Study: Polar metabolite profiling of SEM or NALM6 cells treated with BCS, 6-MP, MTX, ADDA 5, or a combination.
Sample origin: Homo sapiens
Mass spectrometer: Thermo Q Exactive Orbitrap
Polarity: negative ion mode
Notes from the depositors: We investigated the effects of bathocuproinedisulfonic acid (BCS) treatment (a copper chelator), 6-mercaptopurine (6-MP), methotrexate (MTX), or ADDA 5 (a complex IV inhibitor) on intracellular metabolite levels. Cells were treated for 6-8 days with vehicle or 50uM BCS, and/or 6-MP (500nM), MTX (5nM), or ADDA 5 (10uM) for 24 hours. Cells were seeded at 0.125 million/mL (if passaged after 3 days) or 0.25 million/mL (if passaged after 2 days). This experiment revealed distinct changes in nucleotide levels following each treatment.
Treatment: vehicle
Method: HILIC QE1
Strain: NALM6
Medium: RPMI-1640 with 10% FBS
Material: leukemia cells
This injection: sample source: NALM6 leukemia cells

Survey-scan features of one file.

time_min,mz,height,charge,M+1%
13.21,129.031,6.8e5,-,-
13.21,117.019,6.8e5,-,-
13.21,87.009,6.4e5,-,-
13.21,166.015,5.5e5,1,9
13.21,96.970,5.0e5,-,-
13.21,163.025,3.9e5,-,-
13.23,128.035,4.3e6,-,-
13.23,289.021,3.6e6,1,11
13.23,135.030,3.4e6,-,-
13.23,240.052,2.1e6,1,10
13.23,138.020,1.8e6,1,6
13.23,169.992,1.7e6,-,-
13.23,306.986,1.6e6,1,12
13.23,127.004,1.5e6,1,7
13.23,335.017,1.3e6,-,-
13.23,110.025,1.2e6,1,4
13.23,216.051,9.3e5,-,-
13.23,123.999,8.0e5,-,-
13.23,342.045,7.8e5,1,11
13.23,122.025,6.2e5,-,-
13.23,366.971,5.7e5,1,14
13.23,229.977,5.6e5,-,-
13.23,185.987,5.0e5,1,11
13.23,134.047,4.7e5,-,-
13.23,126.020,4.1e5,-,-
13.23,124.017,4.0e5,-,-
13.23,257.982,4.0e5,-,-
13.26,159.528,8.4e5,2,15
13.26,76.988,6.4e5,-,-
13.34,213.982,4.8e6,-,-
13.34,306.986,2.5e6,1,14
13.34,240.052,2.0e6,1,10
13.34,335.017,2.0e6,1,16
13.34,169.992,1.9e6,1,6
13.34,138.020,1.9e6,-,-
13.34,106.996,1.3e6,-,-
13.34,123.999,8.5e5,-,-
13.34,229.977,8.1e5,1,8
13.34,342.045,8.0e5,1,14
13.34,185.987,7.8e5,-,-
13.34,124.017,6.4e5,-,-
13.34,335.063,6.3e5,-,-
13.34,165.041,5.6e5,-,-
13.34,366.971,5.4e5,1,11
13.34,382.966,5.0e5,1,9
13.34,273.062,4.4e5,1,10
13.34,123.009,4.3e5,-,-
13.34,257.982,4.2e5,1,13
13.34,155.000,4.1e5,-,-
13.34,154.947,4.1e5,-,-
13.34,255.233,4.0e5,-,-
13.34,290.024,3.9e5,-,-
13.43,320.063,3.3e6,1,14
13.43,302.052,1.9e6,-,-
13.43,306.986,1.5e6,-,-
13.43,335.017,1.4e6,-,-
13.43,289.021,1.3e6,-,-
13.43,229.977,8.0e5,-,-
13.43,366.971,5.0e5,-,-
13.43,240.052,4.2e5,1,11
13.45,134.047,4.8e5,-,-
13.51,175.025,3.5e6,-,-
13.51,319.013,1.0e6,1,13
13.51,172.958,8.0e5,-,-
13.51,229.977,6.6e5,-,-
13.51,347.026,4.1e5,1,18
13.67,94.981,4.6e6,-,-
13.67,105.019,1.6e6,-,-
13.67,73.017,5.8e5,-,-
13.67,76.988,5.2e5,-,-
13.67,103.004,4.5e5,-,-
13.70,347.026,5.6e5,1,15
13.75,154.015,6.3e6,1,7
13.75,306.986,1.6e6,1,13
13.75,335.009,8.6e5,-,-
13.78,319.013,1.0e6,1,12
13.81,255.233,4.4e5,-,-
13.84,80.965,1.6e6,-,-
13.84,89.025,1.2e6,-,-
13.84,117.019,1.0e6,-,-
13.84,129.031,9.0e5,1,5
13.84,161.009,6.4e5,-,-
13.84,74.025,5.2e5,-,-
13.84,95.980,4.3e5,-,-
13.86,147.030,4.2e6,1,5
13.86,129.020,3.7e6,1,5
13.86,88.988,2.6e6,-,-
13.86,111.009,1.4e6,1,5
13.86,101.025,1.2e6,1,6
13.86,99.009,1.1e6,1,4
13.86,88.004,1.1e6,-,-
13.86,87.009,1.0e6,-,-
13.86,75.009,1.0e6,-,-
13.86,96.970,6.8e5,-,-
13.86,76.970,6.3e5,-,-
13.86,98.025,5.4e5,-,-
13.86,83.025,5.3e5,-,-
13.86,85.030,4.7e5,-,-
13.86,86.025,4.6e5,-,-
13.86,85.004,4.6e5,-,-
